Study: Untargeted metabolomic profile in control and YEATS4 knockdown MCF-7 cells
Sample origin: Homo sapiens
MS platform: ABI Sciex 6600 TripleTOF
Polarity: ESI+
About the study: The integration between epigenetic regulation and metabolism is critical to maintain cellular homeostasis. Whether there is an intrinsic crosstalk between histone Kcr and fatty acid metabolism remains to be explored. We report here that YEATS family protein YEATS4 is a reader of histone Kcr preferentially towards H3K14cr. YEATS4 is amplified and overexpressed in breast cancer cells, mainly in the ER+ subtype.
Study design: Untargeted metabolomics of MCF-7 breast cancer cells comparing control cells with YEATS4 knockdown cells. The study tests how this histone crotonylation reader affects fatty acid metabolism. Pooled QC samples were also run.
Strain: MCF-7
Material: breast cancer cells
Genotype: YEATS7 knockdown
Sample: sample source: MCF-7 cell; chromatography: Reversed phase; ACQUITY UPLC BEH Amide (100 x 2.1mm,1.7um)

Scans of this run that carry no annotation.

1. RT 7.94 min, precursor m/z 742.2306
72.0834 : 7% | 129.1032 : 7% | 136.0675 : 11% | 171.1547 : 4% | 173.1332 : 4% | 184.0799 : 7%
241.0827 : 4% | 243.1470 : 4% | 244.1056 : 4% | 271.1494 : 7% | 271.3276 : 4% | 288.1771 : 4%
296.0047 : 4% | 306.0749 : 4% | 355.0970 : 7% | 376.2148 : 4% | 383.1787 : 4% | 409.1050 : 7%
410.0379 : 7% | 420.1047 : 4% | 428.0664 : 4% | 435.1144 : 4% | 484.1390 : 41% | 487.2145 : 4%
508.2296 : 7% | 520.2698 : 4% | 526.4427 : 4% | 538.1640 : 7% | 540.2754 : 4% | 595.1693 : 11%
613.1836 : 43% | 616.2778 : 7% | 667.1996 : 7% | 669.8959 : 7% | 724.2215 : 23% | 742.2364 : 100%

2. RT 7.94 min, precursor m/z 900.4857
184.0685 : 5% | 276.8651 : 10% | 395.4599 : 5% | 484.1236 : 5% | 508.2993 : 5% | 595.1762 : 10%
613.1940 : 10% | 618.8517 : 5% | 620.0340 : 5% | 620.3630 : 10% | 664.1429 : 5% | 670.3543 : 5%
676.0171 : 5% | 693.0374 : 5% | 704.8935 : 5% | 724.1723 : 5% | 739.3484 : 5% | 742.2364 : 21%
742.3589 : 10% | 742.5542 : 5% | 758.8264 : 5% | 765.2237 : 5% | 801.9133 : 5% | 802.4507 : 5%
802.9165 : 5% | 803.1157 : 5% | 818.3857 : 5% | 827.4000 : 5% | 845.7648 : 10% | 854.4599 : 5%
867.4617 : 5% | 873.7855 : 5% | 884.4319 : 5% | 887.4772 : 5% | 887.8876 : 5% | 900.4781 : 100%

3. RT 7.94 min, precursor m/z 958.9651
72.0834 : 8% | 184.0761 : 4% | 198.0764 : 4% | 223.0805 : 4% | 292.1607 : 4% | 447.4188 : 4%
456.2702 : 4% | 478.7888 : 4% | 498.4146 : 4% | 501.7019 : 4% | 507.3524 : 4% | 634.8365 : 4%
648.0344 : 4% | 651.9721 : 4% | 653.1389 : 4% | 675.3267 : 4% | 698.3455 : 4% | 701.3756 : 4%
701.9191 : 4% | 737.2368 : 4% | 802.4268 : 4% | 861.1692 : 4% | 887.2888 : 8% | 888.2812 : 4%
900.2377 : 4% | 900.4992 : 12% | 900.6468 : 4% | 900.8113 : 4% | 900.9125 : 4% | 905.6770 : 4%
912.1426 : 4% | 917.2516 : 4% | 922.9810 : 4% | 923.5020 : 4% | 940.7375 : 4% | 958.9766 : 100%

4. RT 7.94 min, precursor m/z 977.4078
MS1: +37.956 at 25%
204.0968 : 6% | 229.0518 : 3% | 243.2895 : 3% | 247.1230 : 6% | 266.2655 : 3% | 271.7213 : 3%
274.0963 : 3% | 324.7068 : 3% | 325.1273 : 3% | 329.1078 : 3% | 337.1698 : 6% | 345.3580 : 3%
355.1393 : 10% | 363.1238 : 3% | 366.1536 : 3% | 374.6518 : 3% | 378.1582 : 3% | 379.1181 : 3%
390.8258 : 3% | 396.1812 : 6% | 414.1804 : 21% | 450.2115 : 6% | 528.2112 : 22% | 613.1871 : 10%
629.8289 : 6% | 731.3036 : 10% | 748.1714 : 6% | 756.4280 : 6% | 815.3731 : 16% | 929.5251 : 6%
958.7590 : 6% | 958.9766 : 13% | 959.2769 : 6% | 959.3901 : 10% | 960.3785 : 6% | 977.4127 : 100%

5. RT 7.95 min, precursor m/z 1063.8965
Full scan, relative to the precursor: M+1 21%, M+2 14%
184.0780 : 20% | 206.8021 : 13% | 236.7815 : 7% | 239.1728 : 7% | 343.2249 : 7% | 345.1935 : 20%
346.1995 : 7% | 355.1367 : 7% | 360.3066 : 7% | 370.1796 : 7% | 371.1807 : 7% | 398.7477 : 7%
416.2250 : 13% | 441.1713 : 13% | 613.1940 : 13% | 892.4622 : 13% | 892.9745 : 20% | 893.4743 : 13%
893.8860 : 7% | 895.4582 : 7% | 897.9748 : 7% | 906.0704 : 7% | 912.5204 : 7% | 958.8939 : 13%
961.2366 : 13% | 965.5114 : 13% | 977.1799 : 13% | 977.4435 : 20% | 977.8170 : 13% | 977.9883 : 13%
1008.5088 : 27% | 1015.6444 : 13% | 1052.2103 : 20% | 1057.8799 : 13% | 1058.2181 : 71% | 1058.5382 : 100%

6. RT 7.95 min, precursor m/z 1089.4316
226.9404 : 9% | 236.8291 : 9% | 245.9403 : 9% | 257.7511 : 9% | 301.9924 : 9% | 319.2121 : 9%
325.7130 : 9% | 366.1617 : 18% | 380.8467 : 18% | 528.2177 : 100% | 562.2302 : 26% | 597.6336 : 9%
602.2842 : 9% | 696.3563 : 18% | 747.2183 : 9% | 755.6127 : 9% | 790.0145 : 9% | 803.2073 : 9%
903.3185 : 18% | 927.3840 : 26% | 979.4568 : 9% | 980.4775 : 9% | 1040.7401 : 26% | 1052.1830 : 18%
1054.4270 : 18% | 1054.6278 : 26% | 1058.5336 : 18% | 1063.2850 : 18% | 1063.4409 : 18% | 1063.7434 : 18%
1063.8580 : 18% | 1064.0597 : 18% | 1064.2247 : 18% | 1084.2061 : 26% | 1085.0992 : 18% | 1089.4321 : 85%

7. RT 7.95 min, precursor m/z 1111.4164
62.0886 : 50% | 175.7895 : 50% | 184.0780 : 50% | 252.8156 : 25% | 307.8971 : 25% | 310.3061 : 25%
323.0805 : 25% | 325.3250 : 25% | 327.8088 : 25% | 362.0079 : 25% | 369.1636 : 25% | 401.3563 : 25%
409.9639 : 25% | 440.7463 : 25% | 453.3360 : 25% | 467.2111 : 25% | 544.3730 : 25% | 594.4324 : 25%
602.1772 : 25% | 607.5935 : 25% | 614.1689 : 25% | 625.8461 : 25% | 627.0632 : 25% | 630.8450 : 25%
633.1769 : 25% | 635.1694 : 50% | 635.2721 : 25% | 641.8278 : 25% | 653.9832 : 25% | 688.1586 : 25%
902.5795 : 50% | 915.7838 : 50% | 1089.3254 : 75% | 1089.5574 : 100% | 1089.7986 : 75% | 1090.0863 : 50%

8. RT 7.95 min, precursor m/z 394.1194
86.0339 : 8% | 97.0537 : 51% | 165.0598 : 5% | 182.0833 : 100% | 309.0769 : 8% | 322.9037 : 5%

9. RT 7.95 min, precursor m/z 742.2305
44.0497 : 9% | 72.0810 : 82% | 73.0868 : 9% | 84.0472 : 13% | 97.0537 : 9% | 101.0721 : 9%
182.0833 : 13% | 200.1109 : 9% | 215.1094 : 9% | 224.1270 : 9% | 237.0324 : 4% | 240.1061 : 9%
244.1078 : 9% | 256.0841 : 4% | 257.1310 : 9% | 355.0890 : 9% | 358.1783 : 4% | 409.1050 : 9%
429.2361 : 9% | 484.1360 : 22% | 484.3060 : 9% | 499.2967 : 9% | 527.2750 : 9% | 538.1249 : 9%
545.9677 : 9% | 595.1693 : 13% | 613.1766 : 61% | 620.3490 : 9% | 620.8636 : 9% | 623.3419 : 9%
652.3597 : 9% | 669.9068 : 9% | 698.3789 : 9% | 724.2291 : 22% | 738.4125 : 9% | 742.2211 : 100%

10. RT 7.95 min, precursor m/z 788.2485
108.9997 : 25% | 159.0701 : 25% | 204.0968 : 50% | 222.1138 : 50% | 223.1560 : 25% | 243.0331 : 75%
316.1636 : 75% | 317.1790 : 50% | 405.0813 : 100% | 407.0977 : 25% | 416.9393 : 25% | 428.7296 : 25%
483.2180 : 25% | 484.1422 : 50% | 508.0269 : 25% | 565.8315 : 25% | 566.2963 : 25% | 577.3021 : 25%
586.1863 : 25% | 590.9973 : 25% | 591.2809 : 25% | 595.1625 : 50% | 604.0583 : 25% | 609.6633 : 25%
613.1906 : 50% | 620.0445 : 25% | 622.0548 : 25% | 628.3484 : 25% | 635.2544 : 25% | 660.9633 : 25%
675.3121 : 25% | 680.2331 : 25% | 690.0696 : 50% | 742.2440 : 75% | 758.6096 : 50% | 770.2158 : 50%

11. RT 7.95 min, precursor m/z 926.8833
72.0810 : 19% | 184.0761 : 19% | 201.0903 : 12% | 586.3055 : 12% | 646.3611 : 12% | 652.0331 : 31%
652.3633 : 31% | 652.7187 : 12% | 675.7029 : 65% | 676.0500 : 25% | 676.7079 : 12% | 706.8799 : 12%
708.7307 : 31% | 709.0637 : 65% | 709.3969 : 25% | 731.7369 : 25% | 732.0829 : 19% | 734.4462 : 19%
737.7520 : 19% | 738.0765 : 25% | 738.3896 : 12% | 755.4273 : 100% | 755.7518 : 42% | 756.0880 : 25%
761.7637 : 25% | 779.0949 : 12% | 785.1122 : 25% | 785.4390 : 39% | 785.7857 : 25% | 804.1116 : 19%
804.4464 : 31% | 804.7733 : 25% | 827.8002 : 19% | 828.1440 : 19% | 851.4800 : 25% | 913.0129 : 19%

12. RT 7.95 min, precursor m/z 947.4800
43.9956 : 7% | 120.0847 : 7% | 180.8168 : 7% | 184.0761 : 10% | 360.4186 : 7% | 367.1519 : 7%
368.2110 : 7% | 570.3502 : 7% | 675.7102 : 7% | 676.0353 : 7% | 708.7195 : 10% | 709.0525 : 7%
709.7338 : 7% | 737.7558 : 7% | 755.4157 : 7% | 755.7479 : 10% | 785.1043 : 7% | 785.4312 : 7%
786.1206 : 7% | 827.7760 : 7% | 851.4719 : 7% | 881.8175 : 7% | 882.1472 : 10% | 888.8133 : 65%
889.1569 : 100% | 889.4838 : 14% | 902.5289 : 7% | 914.8101 : 7% | 915.1501 : 7% | 923.2458 : 7%
923.3525 : 7% | 924.8820 : 7% | 927.1272 : 10% | 927.2556 : 14% | 927.3840 : 10% | 947.4912 : 10%

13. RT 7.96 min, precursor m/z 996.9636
184.0742 : 67% | 262.1104 : 67% | 263.1079 : 67% | 330.1335 : 100% | 429.2099 : 100% | 523.1846 : 67%
545.7576 : 100% | 546.2666 : 67% | 614.3116 : 67% | 673.8301 : 67% | 674.3227 : 67% | 712.3720 : 67%
761.4379 : 67% | 782.3621 : 67% | 782.8771 : 67% | 865.4017 : 67% | 865.9227 : 67% | 882.8486 : 67%
888.8384 : 67% | 889.1736 : 100% | 889.4880 : 67% | 889.8317 : 67% | 900.9505 : 100% | 901.4399 : 67%
909.4451 : 67% | 927.1357 : 67% | 930.4508 : 100% | 930.9439 : 67% | 932.4367 : 100% | 947.3182 : 67%
947.5691 : 67% | 965.2058 : 67% | 965.5377 : 67% | 965.8783 : 67% | 973.4360 : 67% | 992.5280 : 67%

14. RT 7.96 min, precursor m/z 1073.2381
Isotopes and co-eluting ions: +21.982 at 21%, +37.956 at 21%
51.0285 : 1% | 176.8681 : 1% | 184.0799 : 1% | 192.0527 : 1% | 220.1890 : 1% | 223.2610 : 1%
233.8668 : 1% | 266.8207 : 2% | 330.0722 : 2% | 369.1906 : 1% | 464.1450 : 2% | 464.6750 : 1%
480.1921 : 1% | 487.1897 : 1% | 548.2162 : 1% | 551.5513 : 1% | 566.2127 : 3% | 577.6905 : 1%
646.1860 : 8% | 664.1828 : 2% | 717.7535 : 1% | 719.0117 : 1% | 724.0664 : 1% | 800.3659 : 1%
807.7303 : 1% | 921.9310 : 2% | 927.5038 : 2% | 944.1848 : 4% | 992.7626 : 2% | 996.9205 : 2%
997.2933 : 2% | 1053.8384 : 2% | 1054.0255 : 2% | 1055.2120 : 2% | 1070.1702 : 2% | 1073.2297 : 100%

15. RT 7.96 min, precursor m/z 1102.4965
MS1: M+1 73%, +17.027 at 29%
184.0780 : 17% | 233.9377 : 4% | 245.1959 : 4% | 254.7118 : 4% | 264.9782 : 4% | 278.3262 : 4%
294.8500 : 4% | 302.9187 : 4% | 325.9743 : 4% | 340.2191 : 4% | 345.0316 : 4% | 393.0405 : 4%
395.4179 : 4% | 566.2194 : 8% | 664.2082 : 8% | 706.8837 : 8% | 944.1978 : 8% | 944.7938 : 8%
947.1019 : 4% | 951.9218 : 4% | 953.4791 : 4% | 977.5665 : 4% | 979.4260 : 4% | 985.5050 : 4%
994.3529 : 4% | 995.6030 : 4% | 997.0358 : 4% | 1003.5475 : 4% | 1004.2199 : 4% | 1004.4604 : 4%
1004.9193 : 4% | 1073.0916 : 8% | 1073.2435 : 87% | 1073.5520 : 8% | 1073.7546 : 8% | 1102.5011 : 100%

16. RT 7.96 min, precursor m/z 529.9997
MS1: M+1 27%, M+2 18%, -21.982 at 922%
69.0437 : 25% | 97.0315 : 100% | 136.0724 : 50% | 146.0813 : 25% | 200.9369 : 50% | 203.9462 : 25%
216.9975 : 25% | 250.0968 : 50% | 254.9160 : 25% | 267.1216 : 25% | 278.9550 : 25% | 280.9160 : 50%
296.9800 : 25% | 319.7849 : 21% | 320.9294 : 21% | 321.1006 : 21% | 362.8079 : 50% | 370.0255 : 25%
376.9458 : 50% | 381.2309 : 21% | 381.6508 : 21% | 383.6990 : 21% | 387.9418 : 21% | 389.2716 : 21%
389.7015 : 21% | 391.8240 : 25% | 392.2163 : 21% | 394.9375 : 21% | 415.9671 : 25% | 434.0803 : 25%
441.0681 : 25% | 448.7159 : 25% | 450.0416 : 25% | 510.1230 : 25% | 513.3880 : 50% | 530.0023 : 75%

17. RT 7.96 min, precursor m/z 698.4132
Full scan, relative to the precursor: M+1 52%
70.0634 : 5% | 86.1031 : 5% | 97.0301 : 5% | 136.0675 : 5% | 147.0699 : 5% | 195.1187 : 5%
202.2439 : 5% | 205.1080 : 5% | 213.0922 : 5% | 221.0930 : 9% | 231.0983 : 5% | 237.0823 : 5%
250.0946 : 5% | 295.1349 : 5% | 309.2376 : 5% | 310.1849 : 14% | 335.8010 : 5% | 353.0977 : 5%
358.6653 : 5% | 396.7298 : 5% | 405.9927 : 5% | 407.2652 : 9% | 409.1648 : 5% | 425.4594 : 5%
503.0723 : 5% | 504.2992 : 64% | 529.9894 : 5% | 551.5184 : 5% | 568.4255 : 5% | 582.9042 : 5%
601.3569 : 9% | 649.3410 : 5% | 650.8423 : 5% | 676.3790 : 5% | 680.3249 : 5% | 698.4125 : 100%

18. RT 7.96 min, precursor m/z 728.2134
70.0657 : 20% | 86.1017 : 20% | 116.0761 : 20% | 131.0861 : 10% | 187.0819 : 10% | 205.0617 : 10%
206.0611 : 20% | 207.9415 : 10% | 263.0692 : 10% | 283.0518 : 10% | 295.7316 : 10% | 302.9482 : 10%
314.1154 : 10% | 355.0865 : 10% | 363.3810 : 10% | 407.2397 : 20% | 409.0937 : 10% | 421.0848 : 10%
426.2425 : 10% | 437.7774 : 10% | 484.1299 : 10% | 503.4569 : 10% | 504.3024 : 41% | 524.1270 : 10%
544.3076 : 10% | 558.7800 : 10% | 564.7891 : 10% | 580.6805 : 10% | 581.1412 : 20% | 599.1774 : 63%
600.4819 : 10% | 601.3190 : 10% | 635.4636 : 10% | 653.1426 : 10% | 698.4274 : 41% | 728.2172 : 100%

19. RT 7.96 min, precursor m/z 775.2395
47.9550 : 9% | 70.0669 : 9% | 74.0608 : 9% | 84.9243 : 9% | 94.0425 : 9% | 120.0847 : 9%
161.1062 : 9% | 226.0817 : 9% | 238.0679 : 9% | 250.1346 : 9% | 256.0887 : 19% | 274.1150 : 19%
355.0970 : 9% | 367.3756 : 9% | 421.0848 : 9% | 424.2022 : 9% | 444.1726 : 9% | 484.1299 : 28%
500.3493 : 9% | 526.3107 : 9% | 550.1396 : 28% | 580.8600 : 9% | 583.8478 : 9% | 599.1257 : 9%
612.0185 : 9% | 615.3398 : 9% | 646.1862 : 9% | 658.8586 : 9% | 675.9406 : 9% | 677.1139 : 19%
678.8338 : 9% | 693.9961 : 9% | 698.3754 : 9% | 728.2400 : 19% | 757.2363 : 37% | 775.2399 : 100%

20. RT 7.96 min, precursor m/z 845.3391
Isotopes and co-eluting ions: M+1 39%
146.8314 : 5% | 180.0956 : 100% | 515.3099 : 5% | 652.3599 : 5% | 775.2438 : 5%

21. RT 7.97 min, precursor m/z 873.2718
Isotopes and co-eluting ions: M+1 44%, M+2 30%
75.0790 : 4% | 177.8021 : 4% | 180.0938 : 19% | 184.0799 : 4% | 213.1434 : 4% | 256.1022 : 4%
283.1937 : 4% | 284.8540 : 4% | 431.1425 : 4% | 463.2100 : 4% | 471.6873 : 4% | 475.0875 : 4%
532.1301 : 4% | 536.1674 : 4% | 554.1751 : 11% | 651.1508 : 4% | 652.3096 : 4% | 667.1127 : 4%
669.1979 : 4% | 689.6970 : 4% | 723.1895 : 8% | 726.2200 : 8% | 732.2162 : 8% | 744.2250 : 15%
755.8215 : 4% | 775.1108 : 4% | 775.2477 : 4% | 775.3964 : 4% | 797.3949 : 4% | 797.5378 : 4%
798.2325 : 19% | 808.4256 : 4% | 845.1479 : 8% | 845.4871 : 8% | 855.2490 : 11% | 873.2665 : 100%

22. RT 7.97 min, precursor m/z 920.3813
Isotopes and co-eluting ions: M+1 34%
204.0888 : 8% | 215.1177 : 4% | 231.8723 : 4% | 251.2138 : 4% | 366.1483 : 4% | 367.1332 : 4%
393.1911 : 8% | 417.9415 : 8% | 441.2127 : 4% | 442.1904 : 4% | 528.2050 : 16% | 529.8955 : 4%
538.3076 : 4% | 546.2208 : 4% | 555.2277 : 4% | 676.0465 : 8% | 676.3608 : 4% | 676.7081 : 4%
691.2369 : 4% | 709.0751 : 4% | 732.6764 : 4% | 735.3760 : 4% | 738.0385 : 4% | 755.7713 : 12%
756.4089 : 8% | 758.3350 : 8% | 770.8011 : 4% | 775.0677 : 4% | 785.4432 : 8% | 785.7544 : 8%
827.6549 : 8% | 873.2707 : 22% | 873.5531 : 12% | 873.8024 : 8% | 902.1871 : 8% | 920.3744 : 100%

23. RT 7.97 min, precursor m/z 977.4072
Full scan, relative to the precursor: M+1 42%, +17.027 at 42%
282.9832 : 7% | 309.1511 : 7% | 355.1421 : 14% | 364.9123 : 7% | 366.1564 : 7% | 389.0166 : 7%
403.6599 : 7% | 414.1891 : 7% | 450.1848 : 7% | 508.0238 : 7% | 528.2082 : 28% | 533.5543 : 7%
602.8432 : 7% | 641.9989 : 7% | 643.7414 : 7% | 665.9698 : 7% | 726.3979 : 7% | 738.3745 : 7%
755.3193 : 7% | 755.7443 : 7% | 756.4128 : 7% | 757.2440 : 7% | 758.2886 : 7% | 785.0927 : 7%
785.7662 : 14% | 788.3447 : 7% | 815.3533 : 14% | 877.0582 : 7% | 915.0016 : 7% | 917.4817 : 7%
920.2593 : 7% | 920.3744 : 21% | 920.5449 : 14% | 920.9202 : 7% | 928.3431 : 7% | 977.4086 : 100%

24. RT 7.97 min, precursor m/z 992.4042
48.9961 : 2% | 82.1002 : 2% | 86.0965 : 2% | 150.0125 : 2% | 173.0426 : 2% | 176.9074 : 2%
184.0780 : 2% | 186.0606 : 2% | 204.1008 : 5% | 300.7531 : 2% | 333.7824 : 2% | 345.1623 : 2%
385.0684 : 2% | 421.2175 : 2% | 428.0491 : 2% | 429.1664 : 7% | 465.1842 : 5% | 471.1228 : 2%
528.2211 : 5% | 539.0023 : 2% | 546.2109 : 2% | 567.5010 : 2% | 637.3142 : 2% | 667.9914 : 2%
682.3499 : 2% | 733.5250 : 2% | 781.3562 : 5% | 802.9884 : 2% | 808.0980 : 5% | 824.4559 : 2%
830.3619 : 5% | 837.5089 : 2% | 885.2640 : 2% | 920.2849 : 2% | 977.4174 : 5% | 992.4131 : 100%

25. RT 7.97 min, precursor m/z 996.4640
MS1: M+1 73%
262.1173 : 17% | 263.0875 : 17% | 304.8101 : 17% | 330.1489 : 17% | 340.6756 : 17% | 348.3235 : 17%
375.7953 : 17% | 416.7988 : 17% | 429.1896 : 33% | 462.2365 : 17% | 467.2021 : 17% | 483.3973 : 17%
528.2243 : 17% | 545.7578 : 33% | 546.2569 : 17% | 580.3385 : 17% | 625.8885 : 17% | 639.0823 : 17%
651.2619 : 17% | 661.3356 : 17% | 698.3160 : 17% | 711.3635 : 17% | 748.9098 : 17% | 749.4522 : 17%
755.1146 : 17% | 797.3790 : 17% | 797.8911 : 17% | 799.9050 : 17% | 889.1613 : 33% | 922.5373 : 33%
922.8446 : 33% | 929.9196 : 50% | 930.4296 : 33% | 965.5466 : 67% | 992.4263 : 100% | 992.5282 : 33%

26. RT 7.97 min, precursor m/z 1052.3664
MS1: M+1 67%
180.0938 : 100% | 184.0838 : 5% | 294.1893 : 5% | 351.0699 : 5% | 384.1093 : 5% | 442.1815 : 5%
478.0389 : 5% | 551.6669 : 5% | 613.1524 : 5% | 628.1055 : 5% | 683.3561 : 5% | 691.2850 : 5%
695.2925 : 5% | 737.3857 : 5% | 815.3452 : 5% | 835.2978 : 5% | 856.1823 : 9% | 873.2914 : 52%
889.4756 : 5% | 895.8874 : 5% | 904.3412 : 5% | 923.3186 : 5% | 923.4254 : 5% | 929.9496 : 5%
931.5359 : 5% | 942.3722 : 5% | 954.1521 : 5% | 977.5447 : 5% | 985.0288 : 5% | 985.4965 : 5%
991.6075 : 5% | 992.4839 : 5% | 992.6743 : 5% | 996.5391 : 9% | 997.0627 : 9% | 1052.3564 : 86%

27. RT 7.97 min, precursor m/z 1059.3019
180.0938 : 9% | 184.0704 : 4% | 186.0779 : 4% | 273.8080 : 4% | 349.3577 : 4% | 366.1026 : 4%
372.2050 : 4% | 439.5140 : 4% | 561.3376 : 4% | 600.2993 : 4% | 690.2471 : 4% | 708.7421 : 4%
755.7520 : 4% | 756.0843 : 9% | 785.7740 : 4% | 792.3193 : 4% | 793.4194 : 4% | 834.0148 : 4%
841.1406 : 4% | 851.8002 : 4% | 852.0627 : 4% | 855.0271 : 4% | 873.2956 : 13% | 873.4617 : 4%
889.3918 : 4% | 944.1635 : 4% | 947.0157 : 4% | 977.2855 : 4% | 977.5359 : 4% | 978.0501 : 4%
978.4985 : 4% | 983.5297 : 4% | 1052.3656 : 22% | 1052.5570 : 9% | 1057.2997 : 9% | 1059.2885 : 100%

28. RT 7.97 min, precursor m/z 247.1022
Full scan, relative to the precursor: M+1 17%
84.0472 : 6% | 119.0413 : 3% | 136.0659 : 100% | 148.0652 : 13% | 190.0752 : 3%

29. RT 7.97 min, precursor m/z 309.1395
43.0564 : 7% | 58.9975 : 28% | 76.0245 : 96% | 77.0203 : 28% | 84.0459 : 100% | 85.0539 : 21%
97.0301 : 14% | 116.0261 : 14% | 117.0213 : 21% | 126.0603 : 7% | 127.0357 : 7% | 130.0567 : 41%
131.0652 : 7% | 136.0675 : 35% | 138.0484 : 7% | 142.0348 : 28% | 143.0399 : 14% | 144.0164 : 21%
145.0182 : 14% | 148.0583 : 7% | 149.0484 : 7% | 150.0848 : 7% | 155.1561 : 7% | 157.9219 : 7%
161.0384 : 14% | 162.0261 : 28% | 163.0312 : 21% | 170.0717 : 14% | 179.0561 : 14% | 192.0722 : 14%
208.0652 : 21% | 209.1003 : 14% | 215.0620 : 14% | 223.9798 : 14% | 246.0704 : 14% | 256.0932 : 14%

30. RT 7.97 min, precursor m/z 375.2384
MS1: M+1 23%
58.0653 : 5% | 60.0829 : 5% | 76.0257 : 2% | 77.0190 : 2% | 82.0659 : 4% | 84.0833 : 5%
85.0539 : 4% | 90.9287 : 2% | 100.0785 : 51% | 113.1094 : 2% | 115.1241 : 2% | 116.0216 : 2%
117.1034 : 34% | 118.0894 : 2% | 127.0927 : 7% | 128.0785 : 2% | 129.1080 : 4% | 139.0923 : 2%
141.1101 : 2% | 151.0885 : 2% | 152.0748 : 4% | 163.0205 : 2% | 163.1425 : 2% | 165.0328 : 2%
169.1017 : 40% | 187.1146 : 4% | 211.1211 : 2% | 228.1806 : 31% | 234.0732 : 2% | 239.1164 : 4%
241.1308 : 4% | 246.1917 : 7% | 257.1220 : 7% | 316.1637 : 4% | 368.9828 : 4% | 375.2370 : 100%

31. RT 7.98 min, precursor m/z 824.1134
72.0798 : 100% | 101.0736 : 40% | 136.0659 : 80% | 200.1150 : 40% | 254.1201 : 20% | 257.1400 : 20%
258.1168 : 20% | 271.1541 : 20% | 316.1462 : 20% | 325.2085 : 20% | 329.1614 : 20% | 330.0826 : 20%
340.2037 : 20% | 348.1006 : 20% | 351.2200 : 20% | 355.3646 : 20% | 410.0465 : 40% | 482.2578 : 40%
525.0894 : 20% | 527.2913 : 20% | 543.2785 : 20% | 560.3092 : 40% | 566.6309 : 20% | 652.0297 : 40%
652.3706 : 40% | 669.9106 : 60% | 675.7177 : 40% | 676.0465 : 40% | 697.3767 : 40% | 708.7309 : 40%
709.0602 : 60% | 712.1846 : 40% | 732.0831 : 40% | 755.4275 : 40% | 755.7365 : 40% | 785.4432 : 40%

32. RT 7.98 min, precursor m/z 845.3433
46.8982 : 4% | 70.0646 : 4% | 72.0810 : 4% | 86.0991 : 7% | 180.0919 : 100% | 184.0818 : 7%
201.1042 : 4% | 228.1998 : 4% | 237.0844 : 4% | 258.1168 : 4% | 304.1602 : 4% | 327.1019 : 4%
336.0225 : 4% | 341.1686 : 4% | 432.6935 : 4% | 452.2625 : 4% | 503.1889 : 4% | 509.2155 : 4%
546.3029 : 7% | 635.1554 : 7% | 649.0474 : 4% | 652.0225 : 4% | 652.3563 : 7% | 676.0465 : 4%
684.5873 : 4% | 685.3892 : 4% | 687.3038 : 4% | 698.0486 : 4% | 698.3717 : 4% | 732.0679 : 7%
756.0611 : 4% | 757.4413 : 4% | 785.4156 : 4% | 785.7544 : 4% | 787.4335 : 4% | 787.6898 : 4%

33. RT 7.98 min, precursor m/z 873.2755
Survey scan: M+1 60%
180.0919 : 100% | 312.8514 : 33% | 341.3140 : 33% | 357.1763 : 33% | 377.1642 : 33% | 407.0780 : 33%
444.3000 : 33% | 470.2691 : 33% | 479.1273 : 33% | 484.1268 : 33% | 529.2746 : 33% | 541.2560 : 33%
550.1364 : 33% | 577.2617 : 33% | 593.1415 : 33% | 595.1661 : 33% | 609.3027 : 33% | 668.8635 : 33%
669.1833 : 33% | 677.0883 : 67% | 679.0059 : 33% | 681.4727 : 33% | 723.1857 : 33% | 726.1934 : 67%
732.2086 : 67% | 744.2327 : 100% | 745.4755 : 33% | 755.4236 : 33% | 772.7845 : 33% | 775.0443 : 33%
780.2253 : 67% | 796.3991 : 33% | 798.2523 : 100% | 845.3441 : 67% | 845.4585 : 67% | 855.2367 : 67%

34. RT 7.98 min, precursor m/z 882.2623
329.2150 : 16% | 360.1546 : 16% | 373.1871 : 16% | 499.0299 : 16% | 520.9786 : 16% | 522.5709 : 16%
550.1462 : 48% | 551.0960 : 16% | 554.9066 : 16% | 568.1943 : 16% | 597.1391 : 16% | 613.1628 : 16%
618.3486 : 16% | 621.1965 : 16% | 626.1838 : 16% | 633.3609 : 16% | 635.1660 : 16% | 636.2219 : 16%
644.0052 : 16% | 658.8658 : 16% | 665.0235 : 16% | 680.2039 : 32% | 697.0984 : 16% | 699.4008 : 16%
725.3567 : 16% | 754.9601 : 16% | 755.2382 : 100% | 799.7222 : 32% | 814.7715 : 16% | 838.2736 : 32%
840.4927 : 16% | 847.9121 : 16% | 861.0251 : 16% | 873.2914 : 48% | 873.5490 : 79% | 873.8148 : 64%

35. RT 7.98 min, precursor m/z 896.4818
72.0822 : 11% | 184.0742 : 11% | 189.0651 : 11% | 242.7900 : 11% | 244.0727 : 11% | 261.0763 : 11%
288.1009 : 11% | 362.3129 : 11% | 398.2961 : 11% | 419.3390 : 11% | 434.1827 : 11% | 461.1555 : 11%
483.9104 : 11% | 501.1796 : 11% | 502.8769 : 11% | 542.0148 : 11% | 640.7781 : 11% | 683.7529 : 11%
697.2913 : 11% | 744.5395 : 11% | 755.1996 : 11% | 768.9957 : 11% | 801.3445 : 11% | 830.4146 : 11%
842.1600 : 11% | 852.2637 : 11% | 859.1168 : 11% | 861.2437 : 11% | 864.8727 : 11% | 865.3440 : 11%
873.3164 : 11% | 873.4410 : 11% | 873.7567 : 11% | 878.3073 : 11% | 878.8030 : 11% | 896.4848 : 100%

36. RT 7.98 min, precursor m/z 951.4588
68.9888 : 25% | 145.9404 : 25% | 193.8467 : 25% | 209.2121 : 25% | 274.0964 : 25% | 306.0996 : 25%
332.0951 : 25% | 333.1690 : 25% | 466.4126 : 25% | 471.2082 : 25% | 471.7941 : 25% | 519.2286 : 50%
551.7593 : 25% | 612.2689 : 25% | 613.1803 : 25% | 666.0858 : 25% | 675.7031 : 25% | 677.3077 : 25%
683.3046 : 25% | 685.5032 : 25% | 707.3286 : 50% | 753.3508 : 25% | 755.9799 : 25% | 756.4901 : 25%
784.3486 : 25% | 834.7617 : 50% | 840.4316 : 25% | 845.3809 : 25% | 846.0471 : 25% | 854.0411 : 25%
856.0302 : 25% | 869.4167 : 25% | 876.8668 : 25% | 896.4974 : 75% | 913.4421 : 100% | 914.4490 : 50%

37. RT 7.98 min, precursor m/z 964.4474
153.8703 : 33% | 180.9132 : 33% | 184.0780 : 33% | 193.7763 : 33% | 200.8034 : 33% | 204.0888 : 33%
212.8501 : 33% | 275.9049 : 33% | 319.8654 : 33% | 326.7284 : 33% | 378.1911 : 33% | 445.5006 : 33%
480.2785 : 33% | 482.1930 : 33% | 527.7755 : 33% | 572.3861 : 33% | 596.7443 : 33% | 614.1760 : 33%
678.8594 : 33% | 687.4106 : 33% | 838.8841 : 33% | 842.8983 : 33% | 845.3768 : 33% | 859.4175 : 33%
861.3839 : 33% | 895.3995 : 33% | 896.9056 : 33% | 902.7698 : 33% | 910.1108 : 33% | 913.4421 : 67%
931.8491 : 33% | 932.9305 : 33% | 938.4374 : 33% | 944.5089 : 33% | 952.0131 : 100% | 958.7679 : 67%

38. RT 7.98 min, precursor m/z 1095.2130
111.1376 : 8% | 153.9505 : 8% | 179.0241 : 8% | 210.0321 : 8% | 223.0385 : 8% | 229.0051 : 8%
235.7598 : 8% | 300.1611 : 8% | 321.1989 : 8% | 325.8424 : 8% | 369.2582 : 8% | 508.6607 : 8%
516.7051 : 8% | 541.2004 : 8% | 553.9535 : 8% | 613.1594 : 8% | 668.1876 : 8% | 670.2017 : 8%
720.7954 : 8% | 725.4551 : 8% | 817.3328 : 8% | 850.9718 : 8% | 882.0347 : 8% | 882.3645 : 8%
914.0538 : 8% | 936.8839 : 8% | 939.0057 : 8% | 954.4691 : 8% | 960.8099 : 8% | 964.2675 : 8%
964.4290 : 17% | 964.8568 : 8% | 965.0314 : 17% | 1003.6101 : 17% | 1077.1931 : 25% | 1095.2106 : 100%

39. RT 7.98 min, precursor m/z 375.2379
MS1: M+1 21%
58.0663 : 5% | 60.0818 : 7% | 82.0684 : 7% | 84.0871 : 4% | 100.0799 : 63% | 117.1049 : 28%
127.0895 : 6% | 129.1096 : 2% | 152.0782 : 3% | 169.1016 : 33% | 187.1145 : 6% | 211.1170 : 3%
228.1784 : 16% | 246.1916 : 8% | 271.1424 : 2% | 316.1586 : 4% | 375.2396 : 100%

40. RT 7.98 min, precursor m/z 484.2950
82.0671 : 2% | 85.0538 : 2% | 100.0799 : 33% | 110.0587 : 2% | 117.1064 : 15% | 127.0863 : 2%
129.1096 : 2% | 130.0583 : 2% | 131.0523 : 2% | 141.1017 : 2% | 145.0605 : 2% | 152.0764 : 2%
155.0545 : 2% | 169.0998 : 12% | 177.0401 : 7% | 179.0485 : 5% | 183.8988 : 2% | 184.0074 : 2%
187.1203 : 2% | 201.0842 : 2% | 206.0670 : 2% | 209.0189 : 2% | 211.0312 : 2% | 228.1869 : 7%
230.1613 : 2% | 231.0555 : 7% | 235.0266 : 5% | 240.1693 : 2% | 246.2004 : 7% | 316.1686 : 5%
351.2541 : 10% | 355.0863 : 18% | 369.2607 : 5% | 375.2423 : 64% | 385.9981 : 5% | 484.2998 : 100%
